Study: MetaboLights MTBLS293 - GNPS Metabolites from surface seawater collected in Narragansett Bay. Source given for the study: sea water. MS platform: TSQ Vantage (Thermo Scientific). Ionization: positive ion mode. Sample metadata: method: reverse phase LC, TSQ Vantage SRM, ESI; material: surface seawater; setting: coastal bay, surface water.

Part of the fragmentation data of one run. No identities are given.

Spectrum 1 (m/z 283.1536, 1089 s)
s (> 33 %) | 223.0398; 265.1475
m (8–33 %) | 205.0156; 247.1806; 134.1048; 255.2438; 236.9887
w (≤ 8 %) | 211.1632; 173.0516; 227.0025; 104.9004; 215.1949; 139.1503; 253.0132; 183.1004; 213.1773; 233.1194; 212.0119

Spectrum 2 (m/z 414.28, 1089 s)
s (> 33 %) | 329.1204; 361.1353; 379.1779; 347.1609; 311.3718; 301.1548; 279.2567; 405.1873; 297.2333
m (8–33 %) | 302.1841; 315.1381; 396.0719; 343.1811; 397.2660; 351.2410; 324.2464; 396.7099; 291.3553

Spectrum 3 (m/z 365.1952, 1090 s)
s (> 33 %) | 348.0499
m (8–33 %) | 330.1894; 347.1330; 312.1606
w (≤ 8 %) | 218.1839; 218.9937; 284.2014; 334.1061; 230.9918; 333.2159; 250.0285; 302.2254; 348.9966; 321.0652; 331.1684; 238.0773; 294.0824; 232.2392

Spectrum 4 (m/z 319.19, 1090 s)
s (> 33 %) | 301.1047
m (8–33 %) | 283.1460; 175.0811
w (≤ 8 %) | 265.0126; 275.0676; 255.1440; 247.1773; 147.0832; 273.0396; 191.1221; 259.3045; 181.1494; 104.9753; 136.9240

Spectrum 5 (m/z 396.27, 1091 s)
s (> 33 %) | 325.2275; 343.1844; 361.0895
m (8–33 %) | 386.8685; 315.2520; 187.2329; 378.3555; 211.1805; 360.0674; 253.8834; 307.3468; 378.9604; 297.0561; 294.1498; 225.1204; 261.1438; 283.2147; 350.9576

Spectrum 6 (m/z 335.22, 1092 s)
s (> 33 %) | 317.0910
m (8–33 %) | 299.2550; 281.1827
w (≤ 8 %) | 289.1003; 271.1418; 263.2706; 241.1737; 277.1777; 207.1139; 172.9254; 253.2341; 243.0041; 201.1239; 215.2717; 185.2402; 197.1025; 280.2219; 188.8853

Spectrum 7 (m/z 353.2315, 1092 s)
s (> 33 %) | 335.1342
m (8–33 %) | 320.9876; 317.1066; 344.7318; 309.0034; 255.2877; 334.0257
w (≤ 8 %) | 167.2001; 344.2254; 328.9583; 279.1759; 339.3163; 333.0694; 193.2303; 289.1514; 282.1310; 305.1587; 336.0917

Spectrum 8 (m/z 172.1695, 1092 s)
s (> 33 %) | 131.0979; 131.8676
m (8–33 %) | 130.0333; 117.0301; 115.9852
w (≤ 8 %) | 149.8691; 155.0317; 144.9944; 59.9260

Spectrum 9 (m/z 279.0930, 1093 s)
s (> 33 %) | 202.0041; 200.9876
w (≤ 8 %) | 261.1236; 262.1159; 239.0379; 234.2336; 220.0978; 235.2365; 158.9906; 219.0173; 203.0537; 205.9167; 238.0844; 175.0186

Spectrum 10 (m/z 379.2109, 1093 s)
s (> 33 %) | 217.0720; 361.0517; 329.1078; 249.1434; 343.2977
m (8–33 %) | 311.0921; 347.0923; 315.0945; 279.1017; 231.2113; 215.2345; 293.2795
w (≤ 8 %) | 313.2341; 362.1197; 247.1268; 171.1153; 352.4294; 297.2910

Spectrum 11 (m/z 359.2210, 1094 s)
s (> 33 %) | 343.1407
m (8–33 %) | 325.1951; 329.1615; 311.0106; 279.1630; 278.1878
w (≤ 8 %) | 307.1185; 297.2062; 201.2084; 301.3365; 247.1765; 231.2350; 174.9650; 269.0928; 281.3300; 289.1955; 352.1612; 229.2034

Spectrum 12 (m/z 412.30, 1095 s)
s (> 33 %) | 299.2077; 317.2258; 394.1942; 219.1481; 349.1454; 281.2906; 200.9771; 366.8887; 331.2589
m (8–33 %) | 229.2358; 366.1487; 295.1898; 240.9937; 313.2644; 342.2059; 251.0948; 367.3949; 267.2094

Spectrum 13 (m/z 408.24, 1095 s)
s (> 33 %) | 331.2803
m (8–33 %) | 390.2010; 313.1735; 349.1925; 295.2603
w (≤ 8 %) | 365.1420; 363.1164; 303.3019; 372.1409; 233.1194; 140.1396; 244.1348; 389.2525; 204.2342; 277.1501; 187.0041; 262.1331; 354.0673

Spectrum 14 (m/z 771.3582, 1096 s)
s (> 33 %) | 405.1490; 753.1923
m (8–33 %) | 735.3970; 387.1326
w (≤ 8 %) | 369.4086; 753.8306; 734.8709; 385.4532; 297.2224; 351.0542; 573.2662

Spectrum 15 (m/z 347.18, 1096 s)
s (> 33 %) | 329.1472
m (8–33 %) | 311.1783; 315.1841; 297.1629; 217.1039; 231.1017; 201.1827; 279.2921
w (≤ 8 %) | 151.0403; 283.2133; 319.1160; 259.0997; 301.1967; 135.0212; 188.9572; 285.1240; 265.0797; 293.1945

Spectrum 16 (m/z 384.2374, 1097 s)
s (> 33 %) | 331.1420; 313.1542; 349.0960
m (8–33 %) | 295.1442; 277.1234; 233.0759; 215.1132; 251.0421; 197.1215
w (≤ 8 %) | 366.9555; 205.0761; 187.0223; 147.0328; 185.1404; 249.2296; 366.1146; 128.9752; 203.0591

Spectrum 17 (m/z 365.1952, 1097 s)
s (> 33 %) | 349.0784; 331.1571
m (8–33 %) | 313.1876; 251.0578; 233.0509
w (≤ 8 %) | 204.9984; 295.0778; 348.2080; 330.1890; 187.1398; 302.8784; 214.9850; 269.0061; 219.2506

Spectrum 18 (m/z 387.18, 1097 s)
s (> 33 %) | 369.1496; 377.7568; 351.2646; 313.1031
m (8–33 %) | 271.2142; 341.2034; 219.1874; 192.9615; 290.2148; 323.9482; 236.2065; 334.3417; 167.0352; 319.2655; 331.3335; 349.1282; 333.2520; 321.1173

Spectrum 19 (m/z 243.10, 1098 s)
s (> 33 %) | 225.0175
m (8–33 %) | 202.1615; 210.9869; 226.1389; 197.1007; 215.1406
w (≤ 8 %) | 207.2183; 136.9497; 227.2617; 189.0663; 221.9304; 187.0794; 184.1359; 182.9908; 87.9880; 198.9085; 158.1530; 201.2094

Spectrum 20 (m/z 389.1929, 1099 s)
s (> 33 %) | 320.0765; 371.1991
m (8–33 %) | 303.1142; 353.2099; 224.9885; 138.9799; 281.0409; 211.0633
w (≤ 8 %) | 190.1599; 194.9093; 253.0411; 175.0799; 253.8899; 169.1124; 273.1853; 153.0508; 204.0331; 274.2599

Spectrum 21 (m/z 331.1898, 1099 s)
s (> 33 %) | 313.1805; 295.1629
m (8–33 %) | 187.0283; 277.1623; 235.0588
w (≤ 8 %) | 185.0569; 245.0746; 267.1738; 225.1098; 229.0779; 198.9997; 231.1910; 253.0771; 128.9249; 285.1794; 171.1503; 249.2048; 169.1286

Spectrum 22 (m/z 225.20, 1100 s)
s (> 33 %) | 99.9583
m (8–33 %) | 143.0201; 125.9776
w (≤ 8 %) | 206.9358; 204.0737; 82.9743; 108.9466; 210.1990; 189.1021; 94.9590; 151.1096

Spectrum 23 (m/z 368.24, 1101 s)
s (> 33 %) | 333.0982; 315.0880
m (8–33 %) | 350.3050; 297.1980; 351.2731; 279.1472; 332.1815
w (≤ 8 %) | 314.2466; 336.0770; 345.9233; 201.2435; 323.1522; 326.8811; 235.2068; 200.1618; 301.1455; 251.2274; 312.9955

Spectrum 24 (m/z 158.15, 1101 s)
s (> 33 %) | 101.9517
m (8–33 %) | 116.9487
w (≤ 8 %) | 106.9657; 115.9494; 56.9043; 75.8896; 130.0064

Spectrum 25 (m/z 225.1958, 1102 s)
s (> 33 %) | 99.9955; 101.0019
m (8–33 %) | 144.1419; 184.9434; 126.9857
w (≤ 8 %) | 126.1066; 170.0312; 143.1237; 208.1191; 166.9525; 83.9404; 83.0168; 208.8872; 184.0849; 214.1391

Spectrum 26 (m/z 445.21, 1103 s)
s (> 33 %) | 427.2109; 409.1149; 400.0771; 300.7091
m (8–33 %) | 356.9970; 391.3117; 385.2227; 370.3623; 401.3047; 387.3680; 132.9375; 242.9908; 381.2804; 399.0847; 389.2680; 425.3136; 210.9709; 328.7009

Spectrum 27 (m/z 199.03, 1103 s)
s (> 33 %) | 96.9680; 82.9593; 157.9275; 107.1074; 181.0911; 80.9645; 163.0856; 94.9330; 111.0338; 121.0005; 68.8884; 128.0291
m (8–33 %) | 99.9877; 114.0814; 93.0607; 109.0944; 78.8740; 157.1390

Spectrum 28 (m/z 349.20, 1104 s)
s (> 33 %) | 331.1968; 313.1563
m (8–33 %) | 295.2091; 233.1889
w (≤ 8 %) | 299.2870; 277.1622; 317.2285; 285.2684; 291.2161; 217.1017; 251.3132; 249.1466; 303.1010; 187.0520; 289.1383; 205.1855; 330.1972; 199.1775

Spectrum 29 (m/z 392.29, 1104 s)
s (> 33 %) | 148.9548; 149.9487; 280.0051
m (8–33 %) | 278.9635; 167.8868; 167.0078
w (≤ 8 %) | 269.0728; 374.1108; 383.4566; 333.1075; 220.1420; 345.9685; 354.1623; 351.0634; 265.2737; 296.0707; 218.0991; 329.3307

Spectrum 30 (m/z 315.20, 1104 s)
s (> 33 %) | 297.2004
m (8–33 %) | 279.2568; 287.2955; 185.1152; 240.9957; 245.1687; 251.1254; 255.2117; 201.1308
w (≤ 8 %) | 243.2329; 283.2455; 258.9671; 261.0148; 187.0465; 233.1189; 269.1835; 191.2247; 238.7913

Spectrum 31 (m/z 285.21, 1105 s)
s (> 33 %) | 267.0457
m (8–33 %) | 253.1658; 249.1252
w (≤ 8 %) | 225.0542; 257.3125; 267.7891; 211.1893; 242.1461; 239.1407; 161.8571; 235.2126

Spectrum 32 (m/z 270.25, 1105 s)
s (> 33 %) | 225.1847; 252.1915
m (8–33 %) | 225.8997; 249.0535; 229.0946; 241.0796
w (≤ 8 %) | 234.2127; 238.0482; 243.0479; 171.1336; 228.1586; 155.8913; 102.0062; 224.2384; 252.9610; 242.0370; 126.0275; 169.9604

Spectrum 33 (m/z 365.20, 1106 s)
s (> 33 %) | 346.9978; 329.2079
m (8–33 %) | 307.2431; 319.1469; 231.2174; 333.1466; 239.1274; 327.9424; 285.1793
w (≤ 8 %) | 282.8193; 146.9487; 215.2560; 171.1164; 346.1490; 213.1172; 283.3466; 199.1883; 293.8954

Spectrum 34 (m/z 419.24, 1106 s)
s (> 33 %) | 401.2782; 389.1040; 288.9626; 255.1752; 400.6575; 309.1636; 375.3404; 153.0860
m (8–33 %) | 266.9785; 373.1893; 212.9494; 303.1999; 387.2152; 243.1559; 256.1348; 355.1874; 253.2424; 402.3797

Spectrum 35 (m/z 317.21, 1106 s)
s (> 33 %) | 299.1908
m (8–33 %) | 281.2958; 289.0878; 263.2091; 186.9841; 229.1968; 275.7652
w (≤ 8 %) | 202.9687; 239.1454; 161.0874; 243.1036; 145.0629; 204.2290; 271.1243; 247.1920; 284.9925; 152.0703; 215.1866

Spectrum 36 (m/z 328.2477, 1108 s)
s (> 33 %) | 313.0648; 312.0405; 298.1961; 284.3027; 219.1790; 280.2491
m (8–33 %) | 285.1544; 287.0667; 270.3177; 308.0109; 176.0526; 265.2390; 228.0623; 242.2778; 309.1141; 267.3264; 169.1484; 215.1014

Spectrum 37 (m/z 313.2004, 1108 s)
s (> 33 %) | 296.0694
m (8–33 %) | 283.0441
w (≤ 8 %) | 272.8050; 297.1884; 203.0466; 146.1821; 267.9345; 264.3020; 208.2412; 269.1421; 286.2240; 262.9881; 273.3134; 250.0901; 272.2813

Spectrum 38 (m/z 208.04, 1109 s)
s (> 33 %) | 166.9390; 189.9977; 187.7984; 161.1627
m (8–33 %) | 149.1932; 165.1115; 188.8964; 148.0196; 162.9349; 166.0202; 125.9085; 133.0778
w (≤ 8 %) | 147.0329; 78.9484; 163.9889; 145.9222; 191.9579; 170.2050

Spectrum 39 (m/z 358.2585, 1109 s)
s (> 33 %) | 295.0034
m (8–33 %) | 277.1792; 312.9398

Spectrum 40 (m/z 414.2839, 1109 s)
s (> 33 %) | 311.2391; 347.0737; 279.0902; 329.1618; 131.0504; 396.0150; 313.0811; 378.6640; 396.7302; 217.1505; 369.1094; 237.0056; 301.2809
m (8–33 %) | 315.1560; 241.0474; 361.0965; 302.2236; 405.4544

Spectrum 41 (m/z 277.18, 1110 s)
s (> 33 %) | 249.0902; 231.1017; 203.1060; 241.1167; 137.0152
m (8–33 %) | 213.2272; 221.0800; 259.1360; 148.9861; 163.0755; 135.0316; 147.0152; 175.1072; 223.1433; 179.0997; 161.0946
w (≤ 8 %) | 193.0721; 124.9587

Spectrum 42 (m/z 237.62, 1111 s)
s (> 33 %) | 219.0140; 159.1133; 205.0067; 220.0909; 209.0160; 195.1660
m (8–33 %) | 195.8678; 191.0970; 181.1116; 216.9715; 177.0224; 150.9224; 201.1483; 110.9858; 225.8789; 170.2182; 157.1522; 121.0589

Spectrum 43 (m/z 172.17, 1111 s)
s (> 33 %) | 130.0508; 116.0176
m (8–33 %) | 88.9982; 89.8646
w (≤ 8 %) | 125.9334; 130.9780; 155.0340; 154.1521; 60.0347; 71.9422

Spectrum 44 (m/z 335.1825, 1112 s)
s (> 33 %) | 317.2237
m (8–33 %) | 299.1585; 281.1686; 289.1917; 253.0956
w (≤ 8 %) | 261.1349; 271.1734; 294.1447; 209.1657; 277.2196; 148.9622; 204.8428; 261.7322; 207.2460; 278.0085; 186.9475; 303.2151; 279.2845

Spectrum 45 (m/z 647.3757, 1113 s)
s (> 33 %) | 335.1877; 629.3755
m (8–33 %) | 428.3981; 419.1348; 467.1672; 611.5721; 615.2188
w (≤ 8 %) | 489.3691; 333.1666; 585.3611; 550.9668; 600.9696

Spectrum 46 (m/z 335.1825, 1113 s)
s (> 33 %) | 318.2508
m (8–33 %) | 291.1827; 319.2370; 276.0656; 317.2054; 295.0241; 185.9267; 273.1452; 316.0655; 293.0324
w (≤ 8 %) | 301.2746; 187.1717; 264.2215; 167.9454; 304.1714; 215.0916; 292.1450; 300.1721

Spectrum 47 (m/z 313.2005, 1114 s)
s (> 33 %) | 295.0357
m (8–33 %) | 281.1889; 277.1697
w (≤ 8 %) | 204.8899; 232.0413; 253.0175; 183.1074; 304.2945; 231.0958; 149.0156; 206.9312; 267.2232; 259.0554; 263.2043; 224.9700; 285.1673; 201.1643; 229.1415

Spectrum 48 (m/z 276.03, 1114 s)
s (> 33 %) | 234.8270; 258.1274; 215.1049
m (8–33 %) | 216.1694; 233.0505; 257.2067; 263.3147; 191.1478; 248.0711
w (≤ 8 %) | 234.2115; 218.0461; 156.1276; 168.8831; 231.0743; 217.2014; 199.0751; 192.2037; 242.8158

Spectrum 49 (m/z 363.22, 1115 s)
s (> 33 %) | 345.1559
m (8–33 %) | 299.2065; 331.2586; 295.0275; 327.1294; 267.2319; 256.9852
w (≤ 8 %) | 317.2175; 321.7737; 160.0428; 312.9254; 221.1220; 303.1997; 274.9786; 185.2102; 125.0478; 285.1325; 260.8994

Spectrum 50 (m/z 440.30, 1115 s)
s (> 33 %) | 422.0107; 285.2674; 316.9613; 253.1553; 377.1523
m (8–33 %) | 345.1762; 259.1564; 204.0669; 164.9977; 245.1785; 399.0455; 334.9575; 243.1068; 263.1229; 422.9504; 257.1565; 403.1172
w (≤ 8 %) | 381.0019

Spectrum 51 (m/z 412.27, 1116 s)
s (> 33 %) | 394.0598; 377.0749
m (8–33 %) | 263.2322; 394.8863; 393.4447; 368.0871; 245.1089; 253.1756; 317.2038; 344.9935; 370.3002; 316.6999; 285.3280; 199.1758; 187.0723; 328.0386; 375.8032; 362.2131

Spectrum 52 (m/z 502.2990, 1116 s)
s (> 33 %) | 467.3415; 323.1848; 484.5506; 305.2452
m (8–33 %) | 231.2626; 385.2414; 465.8369; 474.2061; 425.2315
w (≤ 8 %) | 431.4247; 466.5293; 453.2409; 213.0046; 473.1948; 315.1340; 442.2797; 443.1308; 433.1288

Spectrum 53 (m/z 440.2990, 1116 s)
s (> 33 %) | 199.1766; 347.3190; 315.1391; 142.9749; 279.1621; 424.2867; 297.2516; 329.2151; 397.1085; 319.2457; 424.9797; 311.2532; 131.0759; 217.1847; 129.0454; 263.1242
m (8–33 %) | 379.0675; 365.3216

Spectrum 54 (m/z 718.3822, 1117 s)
s (> 33 %) | 700.2554; 487.1316; 499.2266; 538.3644; 682.3489; 502.9162; 649.4262; 631.4887; 614.1564
m (8–33 %) | 701.1993; 390.8752; 648.7795; 552.8809; 535.1333; 517.4722; 681.7978
w (≤ 8 %) | 328.0833; 584.5834

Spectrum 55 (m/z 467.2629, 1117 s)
s (> 33 %) | 305.2706; 213.2098; 449.1284
m (8–33 %) | 431.2240; 171.0388; 303.1309; 321.2411; 211.1343; 435.0610; 297.2034; 203.0060; 231.1420; 251.1653; 235.1837; 225.1355; 375.3147; 145.0378; 237.1626

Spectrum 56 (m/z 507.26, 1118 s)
s (> 33 %) | 259.0890; 345.3256; 468.7696; 449.5373; 489.2545; 331.2447; 243.1603; 470.9892
m (8–33 %) | 346.1905; 415.1781; 447.0507; 387.1751; 461.3156; 395.1483; 380.7832; 327.1780; 409.2284; 179.0780

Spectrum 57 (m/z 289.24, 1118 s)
s (> 33 %) | 271.0786
m (8–33 %) | 253.1355; 257.1246; 247.7867; 261.0094; 225.0942; 187.0883; 233.0038
w (≤ 8 %) | 174.9832; 229.1577; 161.0790; 231.1845; 110.9235; 151.1659; 220.8953; 160.0429; 240.1354; 107.0873

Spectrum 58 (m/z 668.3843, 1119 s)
s (> 33 %) | 471.2387; 327.0197
m (8–33 %) | 633.1156; 650.5053; 488.4666; 367.7253; 285.9106; 393.0768; 651.0931
w (≤ 8 %) | 649.1371; 453.5444; 374.4291; 491.4720; 536.8016; 489.0489; 368.8876; 554.0935; 593.4093

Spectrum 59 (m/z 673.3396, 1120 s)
s (> 33 %) | 511.2824
m (8–33 %) | 512.3496
w (≤ 8 %) | 365.0538; 421.1146; 347.0630

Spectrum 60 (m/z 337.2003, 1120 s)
s (> 33 %) | 319.1184; 301.0677
m (8–33 %) | 283.2267
w (≤ 8 %) | 199.0991; 180.8907; 291.2802; 305.1606; 265.1138; 261.0444; 191.1940; 189.2200
